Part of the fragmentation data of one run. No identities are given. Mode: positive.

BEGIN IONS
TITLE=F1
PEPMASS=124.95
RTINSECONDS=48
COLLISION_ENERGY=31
57.24 7
68.22 11
69.19 26
79.23 7
81.16 32
82.12 9
83.11 13
96.54 31
97.17 50
98.13 7
106.00 18
107.16 100
108.11 13
125.15 7
END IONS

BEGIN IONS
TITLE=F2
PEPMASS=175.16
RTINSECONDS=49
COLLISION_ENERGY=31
70.19 4
112.08 100
113.18 1
115.14 3
116.10 3
129.07 73
130.13 2
139.26 2
139.99 1
157.08 25
158.08 2
END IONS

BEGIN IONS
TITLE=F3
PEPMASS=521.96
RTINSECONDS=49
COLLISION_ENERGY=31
162.78 1
271.02 1
288.89 1
324.88 77
341.88 2
342.71 10
384.68 1
485.94 25
486.80 100
503.81 2
504.69 13
END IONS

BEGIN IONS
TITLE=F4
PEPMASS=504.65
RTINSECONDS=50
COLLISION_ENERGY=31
202.97 5
252.36 12
260.27 3
281.34 6
289.11 7
324.93 100
333.33 4
341.85 5
342.97 6
446.28 3
451.23 4
486.19 35
486.93 19
496.23 5
END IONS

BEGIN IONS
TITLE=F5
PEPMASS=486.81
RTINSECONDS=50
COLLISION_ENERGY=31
162.98 18
204.54 9
270.93 8
288.66 12
295.28 7
305.32 7
325.01 100
325.96 8
337.20 8
388.79 8
441.18 31
450.86 24
468.26 14
469.19 82
END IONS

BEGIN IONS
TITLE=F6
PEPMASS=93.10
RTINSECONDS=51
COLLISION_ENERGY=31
57.13 8
75.19 100
END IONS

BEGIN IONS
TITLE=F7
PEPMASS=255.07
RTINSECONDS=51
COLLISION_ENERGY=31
123.05 100
END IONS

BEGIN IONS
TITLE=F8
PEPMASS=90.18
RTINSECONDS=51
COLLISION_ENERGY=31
60.35 2
61.47 14
62.16 33
66.15 2
72.09 100
73.04 1
90.28 1
END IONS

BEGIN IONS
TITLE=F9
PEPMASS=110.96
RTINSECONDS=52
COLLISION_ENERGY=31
55.36 5
65.23 1
67.18 23
68.10 22
69.16 30
81.11 1
82.49 30
83.18 67
93.12 100
95.31 8
96.27 6
102.10 3
111.24 11
END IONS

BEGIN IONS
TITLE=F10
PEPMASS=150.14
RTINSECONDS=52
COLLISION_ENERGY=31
101.89 8
103.23 18
104.04 7
105.17 6
107.23 15
109.19 6
121.11 19
122.14 14
123.17 42
130.29 8
131.16 36
132.06 100
133.19 49
150.14 62
END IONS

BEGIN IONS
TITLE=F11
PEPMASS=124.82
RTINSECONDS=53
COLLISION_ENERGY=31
57.19 8
68.15 17
69.15 14
79.30 6
81.23 24
82.15 22
83.22 20
95.13 6
96.13 25
97.13 60
105.98 26
107.14 100
109.58 8
125.18 7
END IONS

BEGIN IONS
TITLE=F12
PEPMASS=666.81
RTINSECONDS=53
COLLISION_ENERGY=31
324.47 57
443.19 44
444.36 100
509.03 31
514.07 68
534.40 27
549.62 95
550.32 94
577.18 63
630.48 30
636.36 31
648.23 56
END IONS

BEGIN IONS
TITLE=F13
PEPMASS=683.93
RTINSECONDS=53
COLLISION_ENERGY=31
306.55 18
324.81 34
341.09 17
358.78 20
428.83 49
429.48 26
486.42 89
487.23 21
521.04 10
545.07 20
562.69 13
623.09 48
648.76 79
666.77 100
END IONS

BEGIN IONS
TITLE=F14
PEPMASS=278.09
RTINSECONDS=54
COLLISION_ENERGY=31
260.12 100
END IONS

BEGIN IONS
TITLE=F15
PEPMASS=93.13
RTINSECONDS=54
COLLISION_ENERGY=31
57.13 8
75.14 100
END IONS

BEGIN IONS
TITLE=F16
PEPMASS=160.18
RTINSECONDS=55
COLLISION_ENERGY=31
55.13 2
60.11 74
61.19 1
83.02 6
101.07 100
102.13 3
143.09 2
160.28 1
END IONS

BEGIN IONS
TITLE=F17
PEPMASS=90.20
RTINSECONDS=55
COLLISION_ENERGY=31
60.93 5
62.06 30
70.81 1
72.10 100
73.18 3
90.22 2
END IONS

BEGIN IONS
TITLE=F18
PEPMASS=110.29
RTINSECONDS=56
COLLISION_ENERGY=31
67.06 6
67.92 3
81.04 4
82.08 11
83.20 5
93.12 100
95.01 2
END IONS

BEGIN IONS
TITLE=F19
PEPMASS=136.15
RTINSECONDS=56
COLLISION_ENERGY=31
73.00 3
89.15 37
90.20 12
91.14 2
93.17 12
95.26 2
107.13 35
108.15 15
109.13 7
113.83 2
117.05 5
118.05 15
119.04 12
135.98 100
END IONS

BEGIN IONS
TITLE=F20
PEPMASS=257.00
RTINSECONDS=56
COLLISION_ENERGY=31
156.12 1
239.07 100
END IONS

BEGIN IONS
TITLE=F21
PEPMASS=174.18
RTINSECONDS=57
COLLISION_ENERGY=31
70.10 5
112.16 5
114.07 100
115.08 1
155.19 3
155.86 13
END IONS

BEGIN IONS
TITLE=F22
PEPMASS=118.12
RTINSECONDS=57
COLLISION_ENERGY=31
72.11 100
END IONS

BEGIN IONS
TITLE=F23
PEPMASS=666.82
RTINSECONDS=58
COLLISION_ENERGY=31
326.08 24
360.27 19
419.37 53
479.89 33
487.09 34
504.91 100
561.54 89
648.09 70
648.98 92
649.66 20
END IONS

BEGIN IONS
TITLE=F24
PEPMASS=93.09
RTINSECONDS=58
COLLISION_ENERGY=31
56.96 7
60.06 2
74.41 6
75.12 100
END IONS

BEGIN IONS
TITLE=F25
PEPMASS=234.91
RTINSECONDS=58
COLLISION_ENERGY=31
72.19 3
118.04 100
163.08 2
179.22 3
191.10 1
203.74 1
205.02 2
207.17 2
217.04 10
END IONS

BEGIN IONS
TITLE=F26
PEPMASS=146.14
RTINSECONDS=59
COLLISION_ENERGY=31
60.12 15
85.13 2
86.17 27
87.11 83
88.14 3
99.12 2
104.11 72
105.15 2
111.16 2
127.06 7
128.14 100
129.06 50
130.11 2
146.16 2
END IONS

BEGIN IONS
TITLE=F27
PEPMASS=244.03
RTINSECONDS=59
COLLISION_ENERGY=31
112.08 100
END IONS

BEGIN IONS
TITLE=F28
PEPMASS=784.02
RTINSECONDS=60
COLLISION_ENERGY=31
241.16 1
271.01 6
288.47 2
289.08 6
324.92 100
342.75 4
450.88 2
485.82 6
486.66 57
503.98 1
504.77 4
648.75 10
666.78 1
END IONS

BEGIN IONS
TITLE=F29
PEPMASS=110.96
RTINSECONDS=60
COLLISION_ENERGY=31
54.30 7
55.29 6
68.31 14
69.38 15
82.23 45
83.07 56
84.05 100
93.17 4
94.12 49
END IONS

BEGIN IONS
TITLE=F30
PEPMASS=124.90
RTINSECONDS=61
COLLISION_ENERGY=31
67.44 4
68.13 10
69.20 16
80.10 6
81.13 16
82.19 12
83.10 10
95.15 5
96.10 10
97.04 49
106.13 25
107.10 100
108.01 4
125.05 8
END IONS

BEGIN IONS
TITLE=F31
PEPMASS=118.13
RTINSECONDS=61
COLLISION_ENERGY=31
72.10 100
76.05 1
END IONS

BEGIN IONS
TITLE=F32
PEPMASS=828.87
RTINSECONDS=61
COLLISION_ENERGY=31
466.54 12
486.22 12
517.57 19
602.19 5
764.12 18
801.68 77
809.53 100
END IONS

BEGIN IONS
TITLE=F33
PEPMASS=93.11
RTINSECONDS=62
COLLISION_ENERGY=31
57.08 7
75.17 100
END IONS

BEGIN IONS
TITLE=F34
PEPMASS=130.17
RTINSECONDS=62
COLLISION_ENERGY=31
84.09 100
85.16 3
112.09 5
130.19 2
END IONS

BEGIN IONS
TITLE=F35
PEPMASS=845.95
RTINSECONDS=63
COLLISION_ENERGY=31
325.03 28
366.08 20
369.06 28
418.41 20
420.11 24
485.40 50
486.11 43
486.74 32
623.01 26
667.03 42
771.53 45
810.91 28
827.14 47
828.58 100
END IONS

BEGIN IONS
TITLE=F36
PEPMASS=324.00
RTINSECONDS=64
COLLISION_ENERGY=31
112.05 100
END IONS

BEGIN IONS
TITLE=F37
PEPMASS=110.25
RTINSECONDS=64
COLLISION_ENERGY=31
67.15 10
68.15 11
73.06 2
78.20 2
81.13 4
82.17 9
83.14 13
92.99 100
110.14 6
END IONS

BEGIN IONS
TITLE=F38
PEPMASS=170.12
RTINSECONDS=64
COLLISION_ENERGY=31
124.08 100
153.02 21
END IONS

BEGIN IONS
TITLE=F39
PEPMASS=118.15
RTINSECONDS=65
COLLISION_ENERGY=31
72.12 100
100.06 2
END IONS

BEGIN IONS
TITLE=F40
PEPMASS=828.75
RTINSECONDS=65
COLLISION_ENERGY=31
325.19 90
374.42 85
486.38 66
577.82 38
605.26 46
633.38 71
659.02 100
696.93 26
763.42 56
764.38 57
791.38 44
793.20 39
810.36 44
811.34 47
END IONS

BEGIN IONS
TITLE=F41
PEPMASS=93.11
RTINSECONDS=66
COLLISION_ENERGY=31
57.07 11
75.11 100
END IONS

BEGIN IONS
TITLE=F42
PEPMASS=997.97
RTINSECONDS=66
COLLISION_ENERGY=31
288.94 4
324.30 7
325.01 56
384.60 2
450.55 3
485.12 4
486.57 100
503.86 1
504.77 5
648.71 57
666.78 16
810.79 12
828.39 5
829.05 5
END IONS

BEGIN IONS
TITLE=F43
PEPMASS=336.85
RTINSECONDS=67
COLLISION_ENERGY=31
169.18 100
END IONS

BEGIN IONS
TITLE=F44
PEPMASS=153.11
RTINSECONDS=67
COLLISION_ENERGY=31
102.09 1
107.07 31
136.05 100
END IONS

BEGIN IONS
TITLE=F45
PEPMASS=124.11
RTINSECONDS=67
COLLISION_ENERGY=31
57.08 3
68.08 1
78.38 1
80.16 4
81.18 6
95.17 7
95.94 2
97.10 2
106.06 6
107.20 6
124.12 100
END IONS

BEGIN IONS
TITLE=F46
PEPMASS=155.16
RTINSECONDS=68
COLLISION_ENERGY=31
102.14 1
107.09 8
108.12 29
109.10 30
136.18 6
137.08 94
138.06 100
END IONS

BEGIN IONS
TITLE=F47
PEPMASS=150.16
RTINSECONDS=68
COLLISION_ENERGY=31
104.03 30
133.03 100
134.06 2
END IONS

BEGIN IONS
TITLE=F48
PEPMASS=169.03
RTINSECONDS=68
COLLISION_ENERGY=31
123.22 2
126.03 5
141.04 100
142.12 5
150.26 2
151.10 13
152.04 25
153.01 2
169.04 3
END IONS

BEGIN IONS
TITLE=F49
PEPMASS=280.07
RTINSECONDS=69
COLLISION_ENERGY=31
262.12 100
END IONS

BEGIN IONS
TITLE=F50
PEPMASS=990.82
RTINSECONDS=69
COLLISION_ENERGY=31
288.43 12
683.85 12
825.02 71
843.00 24
900.78 40
925.12 34
973.18 100
END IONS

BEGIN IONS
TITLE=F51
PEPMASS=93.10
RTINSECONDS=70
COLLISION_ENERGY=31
57.09 11
75.14 100
END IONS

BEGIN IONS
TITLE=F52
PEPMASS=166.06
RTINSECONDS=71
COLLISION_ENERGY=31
131.14 3
148.92 100
END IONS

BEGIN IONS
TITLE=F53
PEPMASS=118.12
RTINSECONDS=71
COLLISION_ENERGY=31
72.10 100
100.07 1
END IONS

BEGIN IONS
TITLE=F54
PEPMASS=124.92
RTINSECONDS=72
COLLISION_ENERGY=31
57.16 5
68.12 16
69.15 13
79.02 4
81.17 16
82.07 21
83.04 6
95.51 5
96.29 17
97.15 40
106.14 13
107.16 100
108.10 6
125.24 10
END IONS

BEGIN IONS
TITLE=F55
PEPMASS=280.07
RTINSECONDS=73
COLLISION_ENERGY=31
234.13 1
262.13 100
END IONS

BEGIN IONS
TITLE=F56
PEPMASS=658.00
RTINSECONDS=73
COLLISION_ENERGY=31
239.06 58
327.14 57
327.93 34
400.22 61
494.64 24
509.29 20
575.48 69
577.23 80
599.21 72
607.96 61
618.71 100
626.43 45
639.47 66
640.34 41
END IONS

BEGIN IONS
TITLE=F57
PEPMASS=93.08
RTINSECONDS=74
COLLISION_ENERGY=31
57.10 7
75.19 100
END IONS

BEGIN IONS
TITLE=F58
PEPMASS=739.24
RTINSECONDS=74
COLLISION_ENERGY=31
387.03 76
444.51 27
490.18 49
556.21 40
558.52 31
559.21 41
575.75 100
577.16 17
607.52 76
677.28 63
684.07 35
687.33 68
720.25 25
721.14 26
END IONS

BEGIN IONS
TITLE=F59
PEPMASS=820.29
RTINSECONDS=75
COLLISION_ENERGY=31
325.30 57
409.13 47
486.77 24
506.17 19
566.46 22
648.73 100
657.46 84
665.76 30
728.94 82
729.55 62
737.37 38
738.44 38
758.21 22
771.09 38
END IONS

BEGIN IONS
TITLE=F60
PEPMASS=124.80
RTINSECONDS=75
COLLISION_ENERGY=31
67.11 1
68.20 7
69.13 7
79.13 2
81.05 13
82.12 6
83.16 4
95.04 1
96.25 6
97.07 17
106.00 5
107.08 100
108.15 3
125.05 3
END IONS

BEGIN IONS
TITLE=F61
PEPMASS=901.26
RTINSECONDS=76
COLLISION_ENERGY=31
521.31 22
530.20 77
531.41 46
532.48 20
560.39 27
611.83 100
648.79 12
675.58 16
728.23 13
820.34 19
837.64 99
838.54 22
839.36 28
852.77 33
END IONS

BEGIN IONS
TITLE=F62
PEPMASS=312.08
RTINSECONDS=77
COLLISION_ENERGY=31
276.18 5
294.08 100
END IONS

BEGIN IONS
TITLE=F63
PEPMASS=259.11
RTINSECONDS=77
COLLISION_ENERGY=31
110.08 25
127.13 100
130.07 3
153.10 2
169.13 3
205.06 2
223.06 4
241.08 5
242.13 8
END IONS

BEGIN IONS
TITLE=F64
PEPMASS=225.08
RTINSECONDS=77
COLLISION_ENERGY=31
208.07 100
END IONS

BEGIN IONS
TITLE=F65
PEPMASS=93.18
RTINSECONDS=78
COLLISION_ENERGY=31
57.11 13
75.14 100
END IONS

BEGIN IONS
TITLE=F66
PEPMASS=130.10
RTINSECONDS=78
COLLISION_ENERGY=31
84.08 100
85.12 1
102.14 2
130.13 1
END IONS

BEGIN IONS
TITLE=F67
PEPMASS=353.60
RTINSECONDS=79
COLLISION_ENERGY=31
156.14 100
225.28 35
238.13 37
282.15 19
288.67 26
295.28 18
307.23 28
309.18 18
325.16 15
335.17 99
336.18 97
337.04 20
339.14 19
344.11 21
END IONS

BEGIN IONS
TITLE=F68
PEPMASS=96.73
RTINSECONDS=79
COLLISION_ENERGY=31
55.06 35
67.14 3
68.29 4
69.15 62
70.37 1
79.11 100
END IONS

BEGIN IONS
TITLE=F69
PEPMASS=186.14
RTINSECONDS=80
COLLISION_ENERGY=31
140.18 15
169.17 100
END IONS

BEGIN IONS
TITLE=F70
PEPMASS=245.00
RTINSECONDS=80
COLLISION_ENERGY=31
113.06 100
END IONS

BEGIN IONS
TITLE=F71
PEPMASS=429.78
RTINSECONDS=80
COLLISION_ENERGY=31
186.14 34
237.10 4
316.20 5
341.13 100
342.20 15
353.06 29
354.17 9
370.39 9
371.14 16
385.20 5
388.40 7
411.98 5
413.15 14
418.70 8
END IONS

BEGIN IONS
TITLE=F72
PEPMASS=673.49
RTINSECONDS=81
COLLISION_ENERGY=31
188.23 20
250.16 30
255.92 24
400.25 19
443.19 31
445.41 19
458.51 35
487.05 100
489.04 25
540.06 34
580.56 21
593.08 21
599.27 30
654.31 47
END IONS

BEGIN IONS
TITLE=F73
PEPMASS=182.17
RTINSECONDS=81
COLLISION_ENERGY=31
134.15 1
136.06 23
163.09 3
165.01 100
166.12 2
END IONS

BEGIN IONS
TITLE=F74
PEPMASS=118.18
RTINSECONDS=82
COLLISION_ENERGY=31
58.14 3
72.09 46
76.09 4
100.09 100
END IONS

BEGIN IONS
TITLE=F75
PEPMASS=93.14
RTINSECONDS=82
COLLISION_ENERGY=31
57.09 11
75.05 100
END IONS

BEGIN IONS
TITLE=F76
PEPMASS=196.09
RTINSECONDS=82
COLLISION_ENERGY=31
150.10 2
164.03 2
178.02 100
179.04 7
196.04 28
END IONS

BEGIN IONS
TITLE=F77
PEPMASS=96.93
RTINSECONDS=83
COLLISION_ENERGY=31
55.10 38
59.31 4
67.26 4
68.17 2
69.11 65
79.12 100
97.17 16
END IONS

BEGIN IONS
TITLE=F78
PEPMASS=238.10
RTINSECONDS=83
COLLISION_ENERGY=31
178.19 5
192.14 8
194.06 25
195.12 2
202.15 3
220.07 100
221.12 11
END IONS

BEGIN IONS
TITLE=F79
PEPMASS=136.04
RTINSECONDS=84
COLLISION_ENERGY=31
89.10 7
93.20 2
107.09 8
108.24 1
119.00 100
END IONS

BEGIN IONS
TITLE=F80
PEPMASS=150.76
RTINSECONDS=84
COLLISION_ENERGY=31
89.17 9
93.18 11
95.04 3
104.18 10
105.13 3
107.10 100
109.20 19
121.23 1
122.09 9
123.16 40
131.04 2
132.09 22
133.08 57
134.04 4
END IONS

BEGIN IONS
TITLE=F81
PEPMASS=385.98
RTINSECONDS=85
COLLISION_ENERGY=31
134.08 5
137.11 2
232.03 2
250.06 100
END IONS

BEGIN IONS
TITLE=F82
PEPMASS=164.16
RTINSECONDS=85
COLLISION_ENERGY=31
89.14 20
107.10 65
117.20 7
118.08 21
119.09 7
121.12 6
132.04 100
134.04 54
137.13 19
145.07 19
146.09 11
147.11 8
149.96 8
164.11 9
END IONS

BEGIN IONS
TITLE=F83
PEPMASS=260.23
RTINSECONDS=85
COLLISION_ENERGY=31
84.11 23
101.22 1
129.10 100
130.17 7
147.15 15
148.17 2
197.22 3
213.06 7
214.11 2
223.17 6
225.21 2
241.06 96
242.15 32
243.18 61
END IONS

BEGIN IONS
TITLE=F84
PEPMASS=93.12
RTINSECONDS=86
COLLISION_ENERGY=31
57.07 12
75.03 100
END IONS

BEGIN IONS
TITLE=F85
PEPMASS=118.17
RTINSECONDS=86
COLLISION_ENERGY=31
57.14 2
72.10 100
100.14 6
END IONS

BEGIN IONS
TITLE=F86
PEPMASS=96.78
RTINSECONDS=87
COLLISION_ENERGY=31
55.12 46
65.91 4
67.12 8
69.12 100
79.11 99
97.07 12
END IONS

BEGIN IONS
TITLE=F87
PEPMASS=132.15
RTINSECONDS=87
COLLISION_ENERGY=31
86.25 100
END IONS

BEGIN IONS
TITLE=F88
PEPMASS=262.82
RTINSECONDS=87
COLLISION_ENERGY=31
86.19 5
132.18 100
173.04 10
174.10 2
185.15 1
187.00 12
213.10 2
216.17 3
217.02 4
217.97 1
230.96 30
244.15 3
245.12 6
248.87 3
END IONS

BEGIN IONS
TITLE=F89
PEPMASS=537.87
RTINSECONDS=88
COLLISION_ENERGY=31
227.00 1
245.00 100
406.20 9
406.87 34
528.80 6
529.43 4
END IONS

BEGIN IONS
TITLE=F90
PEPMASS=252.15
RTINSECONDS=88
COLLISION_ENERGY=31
136.06 42
137.15 3
162.12 35
163.12 3
188.08 7
192.06 16
193.15 2
206.07 60
207.11 6
229.11 2
234.09 100
235.17 10
END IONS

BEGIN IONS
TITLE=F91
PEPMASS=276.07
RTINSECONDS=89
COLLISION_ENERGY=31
120.15 1
125.10 1
145.13 8
157.08 1
258.14 100
266.44 1
END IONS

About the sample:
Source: Rattus norvegicus
Mass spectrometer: Thermo Q Exactive Orbitrap
Material: brain tissue
Method: positive mode, reversed phase C18-PFP
This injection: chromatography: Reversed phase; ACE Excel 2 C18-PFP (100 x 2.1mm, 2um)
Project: Cocaine administration and withdrawal
